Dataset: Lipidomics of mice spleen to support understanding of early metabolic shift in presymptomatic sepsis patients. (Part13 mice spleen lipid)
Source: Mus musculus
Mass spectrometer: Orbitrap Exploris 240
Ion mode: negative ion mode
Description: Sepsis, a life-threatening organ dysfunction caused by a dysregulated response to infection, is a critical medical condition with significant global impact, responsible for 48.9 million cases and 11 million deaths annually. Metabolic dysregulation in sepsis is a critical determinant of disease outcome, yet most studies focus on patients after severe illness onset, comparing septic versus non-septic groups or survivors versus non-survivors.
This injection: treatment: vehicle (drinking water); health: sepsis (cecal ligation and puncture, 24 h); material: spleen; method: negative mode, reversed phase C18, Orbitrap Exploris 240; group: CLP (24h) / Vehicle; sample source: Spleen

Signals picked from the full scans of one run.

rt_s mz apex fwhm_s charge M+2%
384 256.955 4.7e5 9 - -
384 493.242 2.9e5 10 - -
384 967.170 1.7e5 7 1 -
384 1024.507 1.5e5 4 - -
384 956.147 1.5e5 5 - -
384 784.513 3.0e5 10 1 -
384 1083.145 1.4e5 7 1 82
384 1104.066 1.4e5 5 - -
385 210.950 5.1e5 10 - -
385 205.840 2.8e5 8 - -
385 221.025 2.7e5 10 - -
385 257.819 1.6e5 7 - -
386 219.845 5.5e5 8 - -
386 207.837 2.8e5 7 - -
386 215.868 1.9e5 7 - -
386 255.822 1.7e5 9 - -
386 341.049 2.5e5 8 - -
387 221.842 3.6e5 8 - -
387 299.002 2.4e5 8 - -
388 769.149 2.3e5 5 1 -
388 979.134 1.5e5 9 - -
391 804.140 9.7e5 7 - -
391 773.534 9.3e5 8 1 -
391 771.145 7.4e5 8 - -
391 754.177 5.5e5 4 - -
391 806.041 4.7e5 5 1 -
391 835.045 2.2e5 3 - -
392 869.554 1.0e6 8 2 -
392 864.164 6.3e5 4 1 -
392 815.030 5.3e5 3 - -
392 768.188 4.3e5 7 - -
392 776.066 1.0e6 7 1 -
392 203.074 8.4e5 7 - -
392 841.071 8.2e5 7 1 56
392 773.143 7.6e5 6 1 -
392 868.048 7.2e5 8 - -
393 751.161 1.3e6 7 - -
393 816.071 1.2e6 7 1 -
393 831.043 7.6e5 5 1 81
393 863.164 6.7e5 6 - -
393 880.075 5.6e5 7 - -
393 766.096 5.3e5 5 - -
393 897.083 3.7e5 7 - -
393 867.128 3.7e5 5 - -
393 844.147 3.3e5 5 - -
394 814.031 1.3e6 6 - -
394 869.048 9.7e5 7 1 60
394 1420.262 6.4e5 6 1 -
394 876.574 4.8e5 6 - -
394 781.069 4.6e5 7 - -
394 800.544 3.9e5 10 - -
394 784.101 3.5e5 8 - -
394 611.132 9.5e5 6 1 46
394 567.088 9.2e5 6 1 -
394 849.119 7.2e5 8 - -
394 758.172 6.5e5 8 - -
394 524.079 6.0e5 6 - -
395 878.076 7.9e5 8 1 -
395 752.159 7.6e5 7 1 -
395 842.146 7.5e5 8 - -
395 826.100 6.6e5 8 - -
395 783.063 4.1e5 8 - -
395 796.512 3.5e5 6 - -
396 643.125 9.7e5 7 - -
396 201.071 5.0e5 7 - -
397 590.198 3.7e5 4 - -
398 898.151 5.0e5 5 - -
398 1010.147 2.1e5 3 - -
398 502.859 2.2e5 5 - -
399 569.195 5.7e5 6 1 67
399 544.194 3.9e5 6 - -
399 205.840 2.3e5 6 - -
399 576.863 1.6e5 4 - -
399 600.225 1.2e6 6 1 71
399 242.943 5.7e5 17 - -
399 288.936 4.4e5 7 1 -
399 599.228 4.3e5 5 - -
399 248.960 3.3e5 5 - -
399 378.918 2.8e5 5 - -
399 372.901 2.6e5 9 - -
399 560.211 2.5e5 6 - -
399 529.238 1.9e5 5 - -
399 277.184 1.7e5 5 - -
399 554.221 1.7e5 5 - -
399 252.927 1.6e5 6 - -
399 570.846 1.6e5 6 - -
400 221.025 1.1e6 14 - -
400 421.226 8.1e5 5 1 -
400 325.184 6.9e5 6 1 -
400 531.350 6.5e5 5 1 -
400 235.926 4.7e5 7 - -
400 225.897 4.0e5 6 - -
400 217.866 3.9e5 7 - -
400 339.200 3.6e5 8 1 -
400 440.889 3.5e5 8 - -
400 514.275 3.2e5 5 1 -
400 229.921 2.6e5 6 - -
400 887.671 2.6e5 5 1 -
400 544.350 2.6e5 5 - -
400 563.334 2.5e5 6 1 -
400 530.270 2.3e5 5 - -
400 241.946 2.0e5 5 - -
400 530.354 2.0e5 5 - -
400 265.148 1.7e5 5 - -
400 528.238 1.4e5 4 - -
401 610.254 6.5e5 6 1 35
401 590.333 6.1e5 6 - -
401 311.169 5.4e5 8 - -
401 953.122 5.2e5 8 1 83
401 215.868 5.1e5 8 - -
401 239.949 5.1e5 6 - -
401 297.153 2.8e5 7 - -
401 486.280 2.8e5 5 1 -
401 931.677 2.8e5 5 1 -
401 485.273 2.1e5 5 - -
401 231.918 2.0e5 6 - -
401 566.247 1.9e5 3 - -
401 609.258 1.8e5 5 - -
401 343.994 1.8e5 10 - -
401 531.238 1.8e5 5 - -
401 227.894 1.7e5 5 - -
401 249.978 4.8e5 10 - -
401 545.347 4.2e5 6 1 -
401 878.127 3.5e5 8 1 45
401 968.175 2.8e5 8 1 54
401 229.874 2.1e5 39 - -
402 885.549 3.7e5 7 1 12
402 575.357 2.1e5 5 - -
402 597.304 1.8e5 6 1 -
402 371.066 1.7e5 15 - -
402 239.903 1.5e5 14 - -
402 241.056 1.5e5 14 - -
403 297.047 2.4e5 15 - -
403 314.078 2.0e5 13 - -
403 879.214 6.2e5 16 1 26
403 737.537 4.9e5 8 1 34
403 967.173 2.8e5 8 - -
404 945.510 3.4e5 8 1 25
404 1013.496 1.8e5 7 - -
404 240.059 1.6e5 10 - -
405 799.526 2.3e5 8 - -
405 743.139 2.1e5 17 - -
405 892.488 1.9e5 8 1 -
405 805.524 1.7e5 8 1 39
405 815.553 1.2e6 7 1 11
405 883.539 3.5e5 7 1 -
405 764.555 1.8e5 8 1 -
406 877.524 6.8e5 7 1 12
406 819.067 1.6e5 15 - -
407 728.108 1.1e6 7 1 33
407 952.050 3.2e5 5 1 96
407 976.132 2.8e5 9 - -
407 799.138 2.5e5 14 1 -
407 853.136 2.1e5 5 1 80
407 826.560 1.9e5 12 1 -
407 818.067 1.7e5 15 - -
408 933.127 5.9e5 9 1 53
408 962.080 5.1e5 7 1 55
408 880.153 2.1e5 5 1 55
409 804.196 2.1e5 10 - -
409 738.507 6.5e5 7 1 -
409 346.018 2.5e5 26 - -
410 918.547 7.0e5 8 1 21
410 980.517 4.1e5 8 1 23
410 840.531 2.5e5 8 1 -
410 801.129 2.4e5 12 1 -
411 931.133 5.9e5 12 1 -
411 947.178 5.5e5 21 1 74
411 957.151 4.8e5 10 - -
411 966.104 4.3e5 12 1 107
411 977.133 2.9e5 9 1 47
411 1048.505 2.1e5 9 - -
411 986.533 2.0e5 8 1 -
411 849.111 1.9e5 7 - -
411 876.147 1.6e5 12 - -
411 204.974 1.5e5 26 - -
411 930.132 5.3e5 10 - -
411 1041.077 2.0e5 10 - -
411 899.150 1.7e5 11 1 -
412 929.132 5.6e5 11 - -
412 958.150 4.7e5 9 1 33
413 770.512 9.3e5 7 1 16
413 956.150 6.1e5 9 - -
413 1038.079 4.1e5 9 1 73
414 1011.129 6.3e5 9 1 27
414 1028.050 5.4e5 9 1 105
414 1020.019 2.7e5 7 1 49
414 818.516 2.5e5 7 1 -
414 958.072 2.2e5 16 1 -
414 341.049 3.0e5 28 - -
414 1018.023 1.8e5 7 1 -
414 956.072 1.7e5 15 1 -
417 205.840 2.9e5 23 - -
418 810.528 4.4e5 8 1 18
418 261.892 2.0e5 25 - -
419 1082.168 1.8e5 15 - -
420 257.819 2.0e5 18 - -
420 1083.157 1.9e5 13 1 64
420 263.889 1.5e5 24 - -
421 877.124 4.3e5 11 - -
421 968.174 3.2e5 13 1 46
421 879.123 3.0e5 12 1 27
421 967.173 2.9e5 14 - -
421 504.135 1.6e5 22 - -
421 1081.167 1.6e5 16 - -
422 219.845 7.4e5 29 - -
422 221.842 5.0e5 30 - -
422 502.138 2.3e5 23 - -
422 255.822 2.2e5 20 - -
422 788.522 1.9e5 8 - -
422 986.468 2.8e5 8 1 22
423 918.481 4.8e5 9 1 16
423 878.125 3.7e5 11 - -
423 979.450 1.8e5 7 1 21
424 856.510 7.2e5 7 1 15
424 734.497 3.3e5 8 1 -
424 878.581 2.5e5 9 - -
424 924.498 2.1e5 9 1 21
424 492.109 1.8e5 15 1 104
425 836.581 3.9e5 9 1 15
426 902.591 3.8e5 9 1 18
428 845.535 1.8e5 10 - -
430 720.222 2.5e5 7 1 54
430 952.053 1.7e5 7 1 76
430 888.059 6.5e5 5 1 58
430 886.060 5.3e5 5 1 -
430 844.531 4.3e5 8 - -
430 815.232 2.8e5 7 - -
430 701.297 2.2e5 7 1 28
430 921.174 1.9e5 7 - -
430 894.091 1.7e5 6 1 -
430 931.202 1.6e5 7 1 35
430 959.098 1.5e5 8 - -
430 710.193 1.4e5 6 1 84
431 916.146 9.0e5 7 1 64
431 859.198 5.2e5 7 1 65
431 956.101 3.4e5 7 1 74
431 906.502 2.8e5 7 1 -
431 937.177 2.5e5 7 1 66
431 901.246 2.0e5 7 1 51
431 920.167 1.9e5 6 - -
431 922.171 1.8e5 7 1 24
431 904.125 1.8e5 8 1 -
431 766.514 1.6e5 8 - -
432 946.070 2.7e5 7 1 107
432 931.146 2.3e5 8 1 97
432 871.109 1.7e5 7 1 70
432 930.199 1.6e5 8 - -
432 816.233 2.3e5 7 1 -
433 736.492 2.9e5 8 1 16
434 863.161 5.1e5 8 1 64
434 861.551 2.0e5 12 1 27
435 893.155 1.3e6 11 1 72
435 817.158 1.1e6 8 1 66
435 727.107 5.7e5 7 - -
435 1083.494 5.0e5 7 1 -
435 728.108 4.5e5 7 1 40
435 803.103 4.2e5 7 1 60
435 585.329 3.6e5 14 1 31
435 943.507 2.4e5 6 1 48
435 1030.467 1.9e5 8 1 -
435 985.471 1.9e5 8 - -
435 1151.481 1.7e5 6 1 40
435 1005.496 1.6e5 5 1 26
435 984.465 1.5e5 7 - -
436 1015.507 9.8e5 7 1 19
436 1021.522 4.3e5 6 1 17
436 1001.519 3.2e5 7 1 22
436 801.126 2.5e5 7 - -
436 969.512 1.9e5 7 1 -
436 421.226 1.8e5 12 1 -
436 983.517 3.3e5 6 1 -
436 371.066 3.1e5 8 1 20
436 802.126 2.3e5 6 - -
436 231.932 2.2e5 14 - -
437 879.214 4.0e5 12 - -
438 297.047 4.4e5 8 1 -
439 878.216 4.3e5 12 - -
439 1028.233 3.0e5 7 1 48
439 1027.231 2.7e5 7 - -
439 760.513 5.5e5 13 1 -
439 1024.504 5.0e5 12 1 -
439 878.523 3.3e5 10 1 -
439 491.359 2.4e5 13 1 -
439 880.213 2.2e5 11 1 30
439 946.494 1.7e5 11 1 -
439 445.085 1.6e5 10 1 -
440 803.196 1.1e6 9 1 57
440 957.521 5.6e5 10 1 -
440 889.250 2.6e5 7 - -
440 892.464 2.3e5 8 1 18
441 816.531 7.2e5 9 1 42
441 877.215 5.3e5 12 - -
441 830.494 4.2e5 9 1 -
441 890.251 2.4e5 6 1 43
441 1031.537 1.5e5 10 1 -
441 911.569 6.6e5 7 1 18
441 843.550 2.9e5 12 - -
441 1086.475 1.9e5 11 1 26
441 1092.493 1.8e5 10 1 -
441 1017.484 1.6e5 7 1 -
442 956.517 1.0e6 9 - -
442 962.534 4.1e5 10 1 19
442 910.522 2.4e5 8 - -
442 884.518 2.1e5 12 - -
442 940.539 1.9e5 10 1 -
443 494.245 1.8e5 20 - -
443 967.174 2.1e5 10 1 92
445 210.950 9.7e5 52 - -
445 256.955 8.9e5 14 - -
445 493.242 5.7e5 18 - -
445 812.581 1.4e5 12 - -
445 512.167 1.7e5 17 - -
445 228.960 1.4e5 17 - -
446 299.002 4.3e5 10 - -
446 720.497 2.6e5 7 1 -
446 205.840 2.5e5 7 - -
446 879.594 2.3e5 9 - -
446 215.868 2.3e5 7 - -
447 219.845 5.7e5 8 - -
447 221.842 3.4e5 8 - -
447 207.837 2.1e5 7 - -
447 217.866 1.7e5 8 - -
447 261.892 1.6e5 7 - -
448 341.049 2.6e5 10 - -
449 892.172 6.6e5 8 - -
450 960.054 2.8e5 4 1 -
450 958.056 2.2e5 6 - -
450 1043.174 1.6e5 19 - -
450 288.936 1.5e5 10 - -
450 817.571 1.4e5 5 - -
451 900.180 7.8e5 7 1 -
451 968.084 3.4e5 5 1 88
451 203.074 3.1e5 11 - -
451 723.497 2.0e5 20 1 -
451 372.901 1.5e5 8 - -
451 954.050 4.5e5 6 1 -
451 952.051 3.6e5 7 1 -
451 982.534 3.2e5 9 - -
451 930.112 3.2e5 7 - -
451 201.071 2.8e5 6 - -
451 918.481 2.2e5 10 1 -
451 842.548 2.2e5 9 - -
451 920.081 1.9e5 5 - -
451 815.504 1.7e5 8 - -
451 944.022 1.6e5 6 - -
451 946.157 1.5e5 4 - -
452 920.562 6.6e5 11 1 19
452 982.088 4.3e5 6 - -
452 655.090 2.9e5 5 - -
452 581.497 2.8e5 7 - -
452 984.087 2.8e5 6 - -
452 918.206 2.2e5 8 1 93
452 858.187 2.1e5 7 - -
452 772.529 1.6e5 8 - -
453 859.185 8.3e5 8 1 -
453 203.087 7.5e5 10 - -
453 856.510 4.0e5 9 1 -
453 853.134 3.8e5 8 - -
453 887.110 1.6e5 6 - -
453 963.081 7.3e5 7 1 33
453 744.227 6.2e5 7 - -
453 962.081 5.9e5 8 - -
453 744.052 5.8e5 7 1 -
453 894.482 5.5e5 7 1 -
453 671.100 5.5e5 6 1 51
453 744.069 4.2e5 7 - -
453 880.152 2.9e5 7 1 78
453 570.466 2.7e5 5 - -
453 889.158 2.4e5 3 1 60
453 902.179 2.4e5 6 - -
453 567.087 2.3e5 8 - -
453 811.127 2.2e5 6 1 -
453 1067.112 1.7e5 4 - -
453 924.495 1.4e5 6 - -
454 953.123 9.8e5 7 1 65
454 832.511 8.0e5 8 1 -
454 931.153 6.9e5 7 - -
454 855.133 4.1e5 8 1 -
454 962.469 2.6e5 8 1 -
454 804.106 2.4e5 8 1 -
454 231.932 2.0e5 10 - -
454 521.083 1.7e5 11 - -
454 653.086 8.3e5 8 1 -
454 580.495 5.9e5 8 - -
454 744.209 5.4e5 8 - -
454 734.534 3.7e5 6 - -
454 854.134 3.4e5 8 - -
454 657.067 2.4e5 3 - -
454 900.498 2.1e5 10 - -
454 955.451 2.1e5 9 - -
454 1050.520 2.1e5 10 - -
454 983.537 2.0e5 12 - -
456 648.481 2.2e5 7 - -
456 685.151 5.9e5 8 - -
456 834.566 3.4e5 8 1 -
456 746.569 2.1e5 6 - -
456 814.539 1.8e5 6 - -
456 880.212 1.5e5 5 - -
457 686.151 4.3e5 7 - -
